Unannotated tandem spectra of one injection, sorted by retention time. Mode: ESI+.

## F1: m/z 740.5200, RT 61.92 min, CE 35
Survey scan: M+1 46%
599.528 100

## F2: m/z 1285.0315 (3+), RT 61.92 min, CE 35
1906.675 100 | 1960.483 36 | 1986.589 35 | 1830.948 34 | 1961.422 32 | 1990.541 23 | 1971.838 16 | 1967.511 14 | 1843.423 14 | 1258.234 13 | 1956.061 12 | 1970.584 8 | 1348.273 8 | 1293.171 8

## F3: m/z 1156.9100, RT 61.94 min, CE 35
883.527 100 | 1053.415 50 | 1096.748 33 | 472.671 32 | 587.723 28 | 970.114 22 | 1119.958 18 | 682.692 12 | 454.211 12 | 603.272 11 | 1006.375 10 | 1032.654 6

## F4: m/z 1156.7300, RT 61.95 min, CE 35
1118.954 100 | 1133.236 62 | 1000.413 58 | 1095.112 54 | 1007.791 53 | 641.827 46 | 1073.360 41 | 1135.890 31 | 1112.213 26 | 409.062 26 | 672.548 24 | 682.138 23 | 908.660 22 | 841.942 17

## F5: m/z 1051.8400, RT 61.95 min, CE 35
1035.969 100 | 907.591 19 | 965.732 18 | 946.812 15 | 884.481 8 | 742.470 8 | 789.559 7 | 605.165 7 | 1023.531 6 | 807.152 5 | 865.263 4

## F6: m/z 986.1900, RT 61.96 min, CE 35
965.437 100 | 961.235 96 | 910.377 82 | 959.234 75 | 964.177 57 | 922.965 57 | 683.509 52 | 604.685 51 | 822.110 46 | 967.788 41 | 607.289 40 | 969.769 35 | 892.389 30 | 835.692 30

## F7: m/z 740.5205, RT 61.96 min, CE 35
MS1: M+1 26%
599.609 100 | 548.542 11 | 465.389 4

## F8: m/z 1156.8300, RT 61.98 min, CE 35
1115.859 100 | 716.623 75 | 453.246 54 | 682.489 53 | 1114.207 45 | 388.459 33 | 732.550 30 | 875.897 25

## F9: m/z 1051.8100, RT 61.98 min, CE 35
1036.211 100 | 1016.237 51 | 754.753 50 | 920.525 34 | 945.411 30 | 855.349 28 | 1025.140 18 | 849.908 15 | 873.143 14 | 695.745 11 | 583.462 11 | 879.725 10 | 864.520 10 | 696.405 6

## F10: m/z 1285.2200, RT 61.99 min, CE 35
1235.569 100 | 1266.401 97 | 1152.383 86 | 954.551 59 | 1249.686 46 | 1263.617 33 | 1154.112 32 | 1256.030 31 | 1264.849 29 | 1117.471 29 | 1144.750 28 | 551.374 25 | 1210.516 21 | 1201.487 18

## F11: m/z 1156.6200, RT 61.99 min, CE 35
1118.870 100 | 1136.806 99 | 1007.709 91 | 1050.464 77 | 522.538 37 | 953.730 34 | 667.424 33 | 1095.417 30 | 555.709 29 | 1023.797 28 | 682.581 26 | 1087.937 21 | 1094.048 18 | 728.094 17

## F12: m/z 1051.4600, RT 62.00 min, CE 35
965.304 100 | 1015.135 98 | 879.735 78 | 997.519 66 | 419.851 56 | 811.580 51 | 749.655 47 | 1001.767 42 | 394.339 39 | 327.207 39 | 947.678 28 | 441.444 24

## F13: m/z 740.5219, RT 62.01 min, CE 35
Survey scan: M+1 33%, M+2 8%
599.483 100 | 675.586 6

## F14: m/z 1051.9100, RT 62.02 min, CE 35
1021.361 100 | 879.529 73 | 736.997 43 | 1035.734 40 | 939.903 37 | 955.927 36 | 1037.897 35 | 1017.135 27 | 807.745 26 | 780.057 24 | 723.530 24 | 396.176 21 | 515.081 20 | 919.536 16

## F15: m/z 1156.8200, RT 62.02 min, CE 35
746.474 100 | 1073.635 71 | 742.270 64 | 477.434 61 | 1143.017 56 | 1123.254 38 | 558.793 35 | 908.856 30 | 682.716 30 | 453.214 27 | 779.428 26 | 654.705 24 | 1091.876 24 | 571.467 23

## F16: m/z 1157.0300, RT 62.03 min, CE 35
1060.190 100 | 682.496 98 | 1102.405 84 | 421.167 57 | 524.302 53 | 434.314 46 | 442.434 44 | 1092.637 44 | 898.725 39 | 943.388 36 | 1138.953 34 | 1052.596 30 | 1009.023 25 | 1046.014 14

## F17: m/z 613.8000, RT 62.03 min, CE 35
421.050 100 | 575.462 69 | 551.875 68 | 392.833 42 | 407.435 41 | 558.015 41 | 492.265 36 | 595.473 34 | 507.991 26 | 514.195 23 | 511.572 21 | 525.930 20 | 471.300 20 | 596.391 19

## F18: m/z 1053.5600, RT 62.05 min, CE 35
735.548 100 | 736.526 94 | 888.667 77 | 806.448 36 | 807.260 33 | 887.461 23 | 491.232 22 | 571.577 19 | 570.290 15 | 492.571 12 | 788.243 9 | 789.650 8 | 870.412 8 | 859.594 6

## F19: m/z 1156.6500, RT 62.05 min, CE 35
1097.607 100 | 1127.435 72 | 1098.250 52 | 1057.646 37 | 1120.948 32 | 1007.543 23 | 1130.370 19 | 326.061 17 | 715.416 17 | 799.066 15 | 465.966 13 | 1138.790 13 | 680.642 12 | 1132.071 11

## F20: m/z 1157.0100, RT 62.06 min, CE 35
1118.843 100 | 913.120 98 | 1132.279 98 | 1007.817 87 | 1110.309 74 | 1069.569 59 | 1123.929 55 | 1108.968 52 | 960.300 42 | 1108.273 41 | 1115.902 40 | 682.440 40 | 1000.149 37 | 868.412 37

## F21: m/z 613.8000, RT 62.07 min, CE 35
591.253 100 | 531.048 53 | 547.491 41 | 420.994 39 | 492.188 39 | 524.192 30 | 589.548 29 | 481.927 21 | 595.425 20 | 599.606 20 | 439.225 15 | 564.171 14 | 265.226 13 | 338.106 11

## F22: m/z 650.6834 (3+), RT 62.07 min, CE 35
852.753 100 | 817.328 68 | 569.051 38 | 1940.185 26 | 1938.909 19 | 1881.613 18 | 1861.454 17 | 1933.003 14 | 853.816 13 | 817.963 12 | 1923.093 12 | 1942.281 11 | 1951.118 11 | 1791.377 7

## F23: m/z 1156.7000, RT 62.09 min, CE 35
1112.525 100 | 1127.513 80 | 1007.481 48 | 1147.013 18 | 682.511 16 | 583.475 16 | 717.278 11 | 944.713 9 | 564.860 9 | 888.471 9 | 468.060 8 | 1058.865 7 | 475.382 7 | 894.824 7

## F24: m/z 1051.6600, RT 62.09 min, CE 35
1012.844 100 | 1034.071 95 | 326.205 52 | 963.266 42 | 1002.624 32 | 968.531 24 | 650.338 22 | 811.643 22 | 860.847 19 | 985.272 18 | 992.149 14 | 1018.372 14 | 1033.245 13 | 788.327 12

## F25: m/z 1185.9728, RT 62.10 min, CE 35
1060.111 100 | 1167.683 76 | 1035.022 62 | 615.029 59 | 1159.878 47 | 482.357 34 | 727.231 30 | 1163.046 16

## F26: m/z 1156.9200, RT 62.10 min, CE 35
959.810 100 | 682.616 58 | 812.592 58 | 1113.971 54 | 1104.905 53 | 335.336 52 | 991.121 43 | 670.027 38 | 793.289 38 | 898.914 34 | 503.322 30 | 1138.603 29

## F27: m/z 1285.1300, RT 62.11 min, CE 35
1261.727 100 | 1260.814 72 | 1245.419 57 | 1232.835 40 | 983.183 33 | 1266.890 24 | 1256.707 22 | 981.632 22 | 1160.770 22 | 1233.643 21 | 610.242 20 | 829.450 18 | 1238.572 17 | 920.259 17

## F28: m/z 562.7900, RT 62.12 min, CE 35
390.133 100 | 480.167 100 | 319.068 90 | 547.299 27 | 166.120 23 | 506.919 22 | 528.075 20 | 553.008 12 | 491.140 12 | 431.403 11 | 500.420 11 | 483.816 9 | 223.174 7 | 487.069 6

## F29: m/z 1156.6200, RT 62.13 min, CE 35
1039.052 100 | 1119.411 72 | 1084.087 67 | 1007.853 51 | 911.123 49 | 1138.717 37 | 1125.061 37 | 726.350 35 | 682.507 31 | 1111.767 28 | 809.663 27 | 513.356 27 | 1025.493 26 | 1032.313 21

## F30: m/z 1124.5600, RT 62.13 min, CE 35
991.760 100 | 919.359 25 | 937.100 11 | 867.883 9 | 672.262 9 | 1014.913 6 | 892.287 4

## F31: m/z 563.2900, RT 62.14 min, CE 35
390.176 100 | 480.189 97 | 480.805 42 | 319.197 34 | 453.474 28 | 166.051 22 | 391.138 14 | 265.059 12 | 491.384 10 | 469.840 10 | 471.220 7 | 394.176 7 | 259.835 5 | 219.984 5

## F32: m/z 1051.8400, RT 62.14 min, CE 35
1015.907 100 | 1035.525 59 | 655.561 48 | 704.487 42

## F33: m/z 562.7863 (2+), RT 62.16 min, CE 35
959.218 100 | 735.496 50 | 806.502 37 | 480.308 34 | 390.201 24 | 319.175 11 | 570.275 8 | 860.235 8 | 634.203 6 | 641.428 6 | 491.356 5 | 740.487 5 | 453.291 4 | 471.333 4

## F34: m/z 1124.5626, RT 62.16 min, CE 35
1004.126 100 | 1102.342 60 | 1085.262 43 | 816.898 25 | 1000.385 25 | 1034.895 24 | 837.400 22 | 606.346 20 | 1106.664 18 | 979.172 17 | 318.925 17 | 845.892 13 | 1069.785 13 | 765.775 10

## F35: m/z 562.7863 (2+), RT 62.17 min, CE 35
959.256 100 | 806.414 43 | 735.439 42 | 480.305 40 | 960.378 33 | 390.128 28 | 319.140 17 | 736.545 13 | 807.523 12 | 860.156 9 | 570.332 8 | 165.974 6 | 453.201 5 | 717.262 5

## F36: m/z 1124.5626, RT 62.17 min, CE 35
1010.570 100 | 1078.757 69 | 735.352 68 | 806.936 39 | 1102.685 29 | 929.688 25 | 959.441 24 | 753.251 21 | 436.882 19 | 606.473 16 | 491.294 11 | 880.607 9 | 715.775 9 | 1073.727 8

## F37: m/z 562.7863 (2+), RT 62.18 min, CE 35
959.274 100 | 960.329 60 | 806.403 41 | 735.408 37 | 480.415 31 | 807.490 24 | 390.119 21 | 736.444 16 | 319.081 11 | 634.215 6 | 860.245 6 | 391.206 5 | 861.227 5 | 961.412 5

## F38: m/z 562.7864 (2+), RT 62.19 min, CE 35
959.284 100 | 806.475 42 | 735.391 37 | 480.203 35 | 390.153 23 | 319.140 9 | 860.183 8 | 641.444 7 | 471.261 5 | 570.444 5 | 634.166 4 | 453.263 4

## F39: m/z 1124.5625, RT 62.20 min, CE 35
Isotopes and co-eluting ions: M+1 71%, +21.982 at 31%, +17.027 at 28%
1104.703 100 | 967.892 86 | 1106.498 73 | 993.092 69 | 1102.784 62 | 930.654 61 | 996.718 50 | 957.157 41 | 921.889 38 | 902.369 33 | 998.484 33 | 440.241 26 | 1073.709 25 | 1115.966 15

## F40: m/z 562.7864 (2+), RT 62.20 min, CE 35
959.293 100 | 735.375 44 | 806.435 40 | 480.234 34 | 390.112 31 | 960.355 27 | 319.117 14 | 860.097 12 | 807.448 11 | 736.403 10 | 634.208 8 | 480.990 7 | 570.443 6 | 641.382 6

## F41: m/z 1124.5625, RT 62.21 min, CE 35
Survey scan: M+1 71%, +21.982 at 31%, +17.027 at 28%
735.446 100 | 806.392 35 | 764.863 19 | 860.343 15 | 491.503 11 | 959.475 11 | 1093.133 8 | 1108.871 8 | 1018.784 7 | 1026.767 7 | 349.862 5 | 987.316 4

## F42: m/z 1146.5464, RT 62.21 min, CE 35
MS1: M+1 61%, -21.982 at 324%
999.595 100 | 882.488 95 | 854.501 39 | 953.541 20 | 628.424 18 | 981.494 18 | 757.532 16 | 900.594 14 | 828.599 9 | 656.437 7 | 1128.798 6 | 927.624 5

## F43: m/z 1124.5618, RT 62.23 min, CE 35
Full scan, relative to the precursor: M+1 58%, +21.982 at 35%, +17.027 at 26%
735.488 100 | 806.572 30 | 640.351 21 | 959.197 20 | 905.417 14 | 491.088 11 | 758.569 10 | 1098.899 6 | 542.578 6 | 487.084 5 | 880.088 5 | 968.651 5 | 570.407 4

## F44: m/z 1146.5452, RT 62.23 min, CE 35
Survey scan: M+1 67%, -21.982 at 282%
999.581 100 | 882.472 90 | 854.573 43 | 953.640 20 | 900.498 15 | 981.550 15 | 628.413 14 | 757.478 11 | 828.521 9 | 927.599 7 | 1128.666 6 | 656.442 6

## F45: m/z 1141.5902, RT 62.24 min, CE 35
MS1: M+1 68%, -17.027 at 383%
1054.643 100 | 1027.609 61 | 1123.759 43 | 1122.678 34 | 903.394 12 | 1063.870 10 | 1096.221 9

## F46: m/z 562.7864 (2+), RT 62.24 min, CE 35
959.289 100 | 960.325 64 | 806.384 41 | 735.442 40 | 807.464 26 | 390.105 22 | 480.202 22 | 736.454 21 | 480.865 19 | 319.141 13 | 860.150 9 | 453.555 6 | 641.370 6 | 861.285 6

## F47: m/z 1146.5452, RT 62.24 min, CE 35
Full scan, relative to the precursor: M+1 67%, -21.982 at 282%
882.483 100 | 999.625 95 | 1000.613 53 | 883.487 52 | 854.507 43 | 757.554 22 | 981.561 22 | 855.611 21 | 953.538 21 | 628.443 21 | 900.525 13 | 828.502 12 | 656.457 9 | 982.559 9

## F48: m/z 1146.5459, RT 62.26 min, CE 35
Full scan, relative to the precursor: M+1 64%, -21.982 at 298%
999.571 100 | 882.484 87 | 854.522 44 | 953.523 18 | 757.449 17 | 981.482 14 | 628.439 14 | 900.508 12 | 656.419 10 | 828.493 9 | 1128.613 8 | 927.567 5

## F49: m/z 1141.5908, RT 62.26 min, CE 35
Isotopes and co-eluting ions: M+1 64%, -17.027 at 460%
462.790 100 | 747.626 87 | 824.401 17

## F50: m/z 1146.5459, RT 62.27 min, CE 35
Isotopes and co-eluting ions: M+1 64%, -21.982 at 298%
999.619 100 | 882.521 96 | 1000.610 50 | 883.529 42 | 854.572 41 | 981.542 22 | 628.414 21 | 855.537 20 | 757.500 20 | 953.590 19 | 828.462 13 | 900.653 12 | 954.677 11 | 656.300 10

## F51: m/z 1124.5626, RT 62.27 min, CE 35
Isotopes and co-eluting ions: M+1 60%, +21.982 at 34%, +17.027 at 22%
736.271 100 | 491.132 48 | 959.685 38 | 960.362 37 | 306.854 24 | 905.263 20 | 639.664 18 | 1028.861 17 | 735.299 14 | 635.220 11 | 807.388 11 | 862.371 9 | 1092.066 9 | 1106.890 8

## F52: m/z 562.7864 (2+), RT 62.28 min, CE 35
959.334 100 | 960.357 75 | 806.449 45 | 735.428 35 | 480.494 32 | 807.481 27 | 390.136 23 | 736.434 17 | 319.091 11 | 860.272 11 | 634.191 6 | 861.250 5 | 453.796 5 | 391.196 5

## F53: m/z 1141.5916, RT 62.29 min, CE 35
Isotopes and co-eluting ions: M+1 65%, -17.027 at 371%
772.776 100 | 921.233 51 | 384.110 45 | 602.474 42 | 496.418 25

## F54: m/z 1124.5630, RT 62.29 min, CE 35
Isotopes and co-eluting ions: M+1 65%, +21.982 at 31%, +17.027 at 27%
960.289 100 | 1107.853 84 | 460.218 79 | 968.191 61 | 915.621 54 | 807.352 45 | 684.539 44 | 810.529 41 | 379.664 31 | 735.568 30 | 961.179 21 | 709.943 16 | 787.661 16 | 967.066 16

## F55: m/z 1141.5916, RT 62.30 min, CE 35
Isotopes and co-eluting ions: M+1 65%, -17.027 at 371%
1124.863 100 | 889.849 54 | 769.253 52 | 782.295 36 | 545.235 35 | 824.658 33 | 864.699 30 | 1059.789 29 | 579.391 25 | 1055.594 23

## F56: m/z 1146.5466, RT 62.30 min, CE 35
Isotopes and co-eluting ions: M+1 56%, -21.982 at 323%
882.479 100 | 999.541 97 | 1000.559 51 | 854.527 45 | 883.512 40 | 981.565 23 | 855.549 20 | 953.556 19 | 757.481 19 | 628.454 19 | 900.491 13 | 828.532 13 | 954.591 12 | 1128.531 9

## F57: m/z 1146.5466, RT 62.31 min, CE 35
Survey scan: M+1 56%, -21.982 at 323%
1000.595 100 | 883.540 97 | 855.557 46 | 882.702 45 | 1001.705 37 | 999.648 30 | 982.593 26 | 884.566 25 | 954.630 25 | 758.487 20 | 854.547 16 | 1129.642 15 | 629.488 15 | 901.577 13

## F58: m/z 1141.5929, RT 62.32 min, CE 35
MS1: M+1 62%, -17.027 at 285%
937.277 100 | 1124.265 15 | 922.320 8 | 977.222 7

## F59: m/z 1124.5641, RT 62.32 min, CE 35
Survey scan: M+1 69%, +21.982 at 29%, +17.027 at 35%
735.497 100 | 736.475 82 | 959.559 57 | 960.466 44 | 547.874 29 | 806.355 23 | 1096.283 20 | 847.799 18 | 1108.594 13 | 807.524 10 | 614.290 10 | 571.297 9 | 492.705 8 | 942.497 8

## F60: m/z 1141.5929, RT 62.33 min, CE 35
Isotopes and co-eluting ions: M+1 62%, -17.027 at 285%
735.565 100 | 1124.037 69 | 806.330 58 | 959.165 52 | 1126.507 48 | 1120.861 44 | 1115.385 42 | 683.999 36 | 714.486 31 | 1124.667 29 | 1028.613 25 | 969.821 23 | 787.083 21 | 1065.670 20

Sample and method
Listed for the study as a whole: food metagenome, blank sample
MS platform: LTQ-FT (Thermo Fisher Scientific)
Sample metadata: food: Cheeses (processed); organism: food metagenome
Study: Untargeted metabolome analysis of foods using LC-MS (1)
